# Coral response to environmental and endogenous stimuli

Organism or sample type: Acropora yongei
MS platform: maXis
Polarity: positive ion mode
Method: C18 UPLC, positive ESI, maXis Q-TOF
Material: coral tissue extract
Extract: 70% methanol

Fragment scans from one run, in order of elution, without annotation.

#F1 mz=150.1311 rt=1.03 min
90.9796 11
101.9543 19
107.0728 17
109.0110 18
116.9339 21
117.9321 17
120.0800 21
122.0592 17
124.9360 15
125.1073 6
134.0999 67
134.9407 14
135.1053 100
135.1395 6
136.1060 24

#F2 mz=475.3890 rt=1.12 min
133.0540 23
148.9930 21
149.0446 70
150.0529 23
160.9974 17
200.0582 52
207.0694 57
208.0712 18
223.0632 100
224.0605 22
225.0777 33
245.8913 18
270.1347 24
288.8876 21
299.9096 18
341.9457 19
357.8704 20
366.8639 19
388.8423 19
390.3547 22
395.8155 20
396.8589 21
401.8606 22
402.8227 18
436.8735 18
452.8656 18
473.3185 81
473.4278 18

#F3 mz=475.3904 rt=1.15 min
113.1535 16
116.0744 15
133.0512 29
149.0430 38
202.0615 27
207.0695 99
208.0714 20
209.0709 25
223.0641 100
225.0793 25
235.8873 17
242.0743 15
251.9069 16
286.8414 14
286.8650 16
305.8878 19
313.2056 15
314.3054 18
329.8333 22
338.3890 18
340.8463 22
356.3698 17
365.8316 16
370.3255 16
387.0432 22
413.2869 18
430.9083 16
473.3214 54

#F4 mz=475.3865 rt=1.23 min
132.0024 16
149.0443 61
151.0430 17
200.0667 29
207.0704 86
207.1159 18
208.0277 17
209.0674 14
215.0641 15
219.0605 16
223.0632 100
224.0641 18
225.0581 30
230.9254 16
267.1111 15
290.9173 14
291.8651 15
292.8928 14
298.9007 16
311.1907 16
322.8267 18
330.3721 17
338.3891 22
339.2279 14
341.8538 22
390.0678 17
432.8235 14
473.3164 18

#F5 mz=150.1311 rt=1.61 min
101.9082 13
106.0682 13
110.0107 10
116.9324 23
117.9278 10
120.0880 17
121.0823 10
129.9617 10
132.0802 14
133.0907 13
134.0199 13
134.0992 44
134.9477 13
135.1062 100
136.0202 12
136.1080 13
142.9867 13

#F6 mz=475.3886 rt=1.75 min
133.0171 17
133.0483 28
149.0420 28
200.0646 28
202.0598 28
207.0325 17
207.0695 73
208.0709 30
223.0648 100
224.0568 22
225.0644 21
226.0727 23
241.0707 18
276.8813 15
294.9805 16
295.1924 16
297.8346 20
321.8829 26
340.8458 18
343.8653 18
347.0204 18
379.8255 16
394.0432 16
397.8527 18
404.3574 17
428.3460 17
453.8438 16
473.3174 44

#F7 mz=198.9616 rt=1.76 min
101.9503 18
116.9324 44
120.9564 36
122.9501 90
123.9525 20
128.9608 17
134.9405 31
138.9535 84
140.9608 67
143.9538 22
150.9553 34
150.9842 22
152.9099 14
152.9518 14
155.0039 16
156.9637 93
157.9614 14
158.9719 100
159.9687 17
162.9120 16
162.9552 19
166.9630 19
174.9724 57
175.9684 20
176.9803 69
187.9369 18
194.9095 16
197.1206 17

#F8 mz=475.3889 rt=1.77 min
133.0491 19
149.0473 11
167.0574 12
200.0651 19
202.0512 13
207.0693 100
209.0680 16
223.0656 19
224.0763 11
225.0493 11
225.0796 11
234.9467 11
242.8921 12
243.9229 11
268.9323 13
317.8505 14
336.1922 13
338.3340 13
350.8125 13
355.0485 12
360.2460 11
378.9343 13
384.8145 11
392.8080 12
397.2103 14
428.8409 11
451.3251 11
473.3160 17

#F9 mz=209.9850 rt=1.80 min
88.9534 25
97.9596 53
102.9677 24
106.9645 43
115.9707 89
122.9476 39
124.9755 100
125.9748 22
132.9554 18
133.9794 66
134.0729 19
136.9805 19
138.9510 19
140.9026 21
142.9840 19
145.9565 28
146.9957 22
154.9608 23
158.9687 40
163.9654 58
166.9645 18
174.9720 41
175.9976 19
176.9845 34
178.9191 21
179.9187 20
182.9786 19
194.9178 26

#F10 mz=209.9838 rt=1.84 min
88.9550 27
97.9586 16
105.0051 11
106.9670 16
111.9648 17
115.9698 44
116.9339 12
122.9495 14
124.9760 47
125.9659 14
130.8594 13
132.9049 13
133.9796 100
134.9425 44
134.9807 14
140.9586 29
142.9840 37
152.9531 15
156.9632 29
157.0274 11
158.9716 29
160.9444 12
163.9672 24
168.9542 11
174.9733 14
176.9793 22
189.8598 13
198.9158 23

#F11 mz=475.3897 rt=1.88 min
99.0655 18
133.0493 22
134.0523 18
149.0476 26
200.0615 63
207.0702 100
208.0699 31
210.0708 22
223.0617 57
225.0782 45
267.1276 20
270.8878 21
294.8957 18
313.0121 22
330.8174 21
330.8753 19
364.8239 20
374.0077 23
374.8857 22
388.4621 21
397.4329 19
401.0316 21
404.8506 22
405.8483 19
416.2215 18
431.1483 21
473.3235 78
473.3707 21

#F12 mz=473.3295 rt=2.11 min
136.0225 30
149.0432 54
151.0259 28
167.0608 47
200.0602 100
202.0597 62
207.0703 90
223.0655 82
290.8901 33
303.8758 32
314.2172 26
335.1933 32
336.8773 31
340.9344 30
357.3134 28
364.8920 31
367.3825 27
375.0280 33
375.8648 35
383.3638 33
387.8423 33
390.8660 29
392.9265 32
405.2549 33
405.8480 33
407.7828 28
449.8552 27
460.1964 27

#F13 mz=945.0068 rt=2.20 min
740.1743 62
741.7290 54
755.6912 43
767.0086 44
767.7032 67
782.3073 33
790.7631 50
793.6814 25
798.6567 100
842.6599 51
852.6083 65
926.2002 24
944.9974 82

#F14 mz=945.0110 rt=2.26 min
267.7462 33
312.1609 72
493.7106 56
676.7428 36
690.7829 33
740.6848 86
809.6178 89
816.2396 100
834.1159 70
849.9622 84
858.6351 39
869.0994 52
927.9471 30
940.5997 63
945.0001 58

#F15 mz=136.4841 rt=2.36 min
88.9546 36
91.0537 9
93.9766 10
97.9580 100
98.9625 20
104.9501 11
106.9644 36
115.9665 27
116.9335 78
116.9638 11
117.9301 14
118.9333 11
119.0392 16
120.0423 17
120.9401 15
120.9554 16
121.0872 16
124.9771 16
133.9805 18
134.1167 5
134.1674 4
134.9426 72

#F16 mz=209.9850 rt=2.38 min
88.9540 18
97.9592 54
98.9584 16
100.9921 17
106.9664 34
110.9541 17
111.9668 18
115.9705 49
124.9741 100
133.9798 35
134.0290 18
134.9436 31
136.9531 18
136.9850 17
139.9521 15
140.9624 40
142.9841 33
146.9536 18
152.9545 25
154.9580 18
158.9709 40
163.9602 16
167.0372 16
169.0938 17
170.9752 16
172.9691 19
194.9093 23
196.9306 17

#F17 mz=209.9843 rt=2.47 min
88.9572 34
97.9575 81
104.9500 20
106.9624 33
115.9704 33
116.9314 43
118.9349 23
122.9487 15
124.9761 100
127.9435 20
130.9413 16
133.9790 52
134.9445 42
136.9524 16
140.9622 52
142.9836 28
147.0059 18
154.9568 15
156.9597 19
156.9669 16
158.9716 44
163.1331 15
163.9596 18
164.9632 19
168.9308 18
172.9665 18
194.9145 30
204.9476 15

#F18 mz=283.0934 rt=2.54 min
98.0599 18
134.9409 19
136.0644 100
137.0674 37
139.9382 27
144.0000 17
157.0824 22
184.9561 23
191.9387 17
193.9456 18
194.8836 20
194.9197 22
203.9191 20
206.9472 21
211.9383 19
212.0803 20
212.9129 20
214.9126 20
222.9244 24
238.9294 24
242.9048 19
245.9134 20
248.9428 20
260.9094 20
261.9101 38
266.9813 18
268.9131 22
269.9174 23

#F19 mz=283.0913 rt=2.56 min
109.1057 12
136.0625 100
162.9885 10
165.9311 12
167.9161 10
194.1314 10
198.9160 11
200.9489 11
214.9681 10
215.8940 10
217.0741 11
221.9361 12
223.1028 10
224.9078 10
228.9189 13
233.0353 10
239.9333 13
242.9165 10
246.9012 21
248.9375 10
251.9123 12
252.9095 13
261.9069 10
262.9334 14
262.9870 11
265.2542 12
269.9240 12
278.9424 13

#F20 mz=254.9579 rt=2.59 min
97.9968 27
116.9703 17
131.0007 21
134.9524 17
135.9437 18
141.0279 18
173.9339 21
176.9389 18
182.9372 17
183.9106 19
184.9345 22
192.8828 19
194.9113 17
198.9218 100
199.0703 21
200.9308 31
202.9159 18
202.9386 26
209.9555 22
216.9365 27
216.9626 18
218.9369 19
231.9311 20
234.9427 42
236.9493 36
238.9047 18
248.9499 20
252.9664 21

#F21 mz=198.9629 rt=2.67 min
96.9376 13
101.9484 15
114.9217 11
117.9323 12
120.9540 40
122.9515 61
124.9450 11
134.9487 13
136.9386 13
138.9556 49
139.9499 15
140.9629 76
141.9630 13
150.9564 20
151.9519 11
152.9571 12
155.9471 10
156.9643 56
158.9705 100
159.9866 13
160.9167 13
168.9698 11
169.9459 13
172.9929 12
174.9710 39
176.9799 23
189.0437 13
196.9141 11

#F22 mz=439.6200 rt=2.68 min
133.0518 16
136.0627 100
137.0619 15
154.9487 18
210.0795 16
212.9419 18
216.0906 20
227.1097 16
239.0708 18
250.0753 17
255.9919 17
281.8916 17
295.1213 16
298.0036 20
318.3265 22
323.8683 19
332.0771 22
342.2221 17
345.8951 23
347.0694 15
359.8802 20
366.0032 18
371.1957 17
374.8472 20
382.8655 17
385.9089 20
398.3579 17
411.9572 15

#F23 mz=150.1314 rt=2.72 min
95.0719 6
107.0690 12
119.0742 17
120.0815 23
132.0073 8
133.0910 10
134.0979 33
134.9388 9
135.1052 100
136.0553 7
136.1115 12
137.0879 7
137.1182 8
150.1304 15

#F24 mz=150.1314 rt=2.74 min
94.0672 9
97.9573 9
101.9845 7
103.0505 10
104.0103 8
104.0448 7
107.0720 8
113.9721 12
115.0582 10
116.9363 17
120.0810 37
121.0824 8
130.9846 9
134.0985 23
134.9478 10
135.1062 100
135.1420 3
136.1097 19
137.1156 10
138.9581 10
140.9546 9
146.9716 11
150.1292 30

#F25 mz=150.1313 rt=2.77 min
91.0555 10
94.0730 9
100.9521 10
103.0504 5
106.0655 19
107.0790 13
108.0842 5
116.9314 18
118.0618 9
118.9609 10
119.0760 12
120.0810 27
120.9422 6
121.0881 13
123.0965 9
132.0801 9
134.0981 75
134.9407 16
135.1049 100
136.1085 21
137.1178 6
138.9486 10
148.1125 9
150.1317 22

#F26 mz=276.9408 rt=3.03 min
128.0720 26
131.9567 24
134.9428 100
136.9339 21
152.9534 44
158.9285 20
159.9387 22
162.9381 35
169.9257 23
170.9639 19
180.9514 25
197.0341 21
198.9355 21
198.9579 19
200.9290 22
210.9341 26
212.0715 19
218.9416 20
221.9392 28
229.1084 22
230.9405 27
231.9427 21
234.0539 25
237.1162 22
240.9020 22
243.0008 26
252.9663 20
261.9196 24

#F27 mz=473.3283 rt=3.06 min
133.0491 22
200.0739 14
202.0594 16
207.0701 100
223.0628 41
224.0668 13
263.9171 14
268.1172 14
294.9093 14
298.0584 17
306.3789 18
310.9065 13
324.8502 16
328.4002 12
335.9153 13
336.8789 17
339.3637 14
353.3109 13
356.8360 14
362.8687 15
376.8533 12
378.1990 14
381.8535 18
384.8890 17
389.8203 14
427.0298 12
429.8309 14
432.8647 16

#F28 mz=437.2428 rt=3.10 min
98.9448 72
169.1433 84
207.1505 70
220.9381 69
242.1920 91
271.0976 84
273.8834 89
277.8234 77
278.8859 68
282.8883 88
291.8553 92
294.1820 77
296.1446 82
296.8711 69
307.3587 81
317.9646 92
320.3930 78
336.8792 82
338.8948 70
339.2137 80
344.8300 99
348.3944 73
361.1764 84
369.8857 72
382.1106 85
388.3446 69
398.4136 68
427.3633 100

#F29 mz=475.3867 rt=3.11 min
133.0530 19
158.0642 19
200.0616 19
202.0608 17
207.0696 100
223.0640 60
225.0753 31
225.1675 20
287.1924 20
289.9036 18
297.8663 21
301.1381 16
308.9343 18
310.9173 18
312.9172 16
313.9073 17
318.8472 22
319.0052 16
326.8911 19
333.3876 27
335.9447 22
338.1845 16
350.8317 15
378.8498 16
380.8318 16
404.1864 16
420.8264 18
473.3202 50

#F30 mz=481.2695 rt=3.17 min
101.1102 13
131.0006 10
166.0669 10
212.9157 17
226.0521 11
240.1397 10
251.8628 13
268.8998 12
298.0653 10
299.2380 9
321.8406 10
324.9865 11
328.8800 12
329.3926 12
340.8574 13
342.8812 14
351.8386 9
356.8435 9
365.8241 10
365.8622 13
366.3077 15
370.8965 14
384.8304 11
388.1913 13
390.8583 12
393.0608 9
394.3955 11
481.2639 100
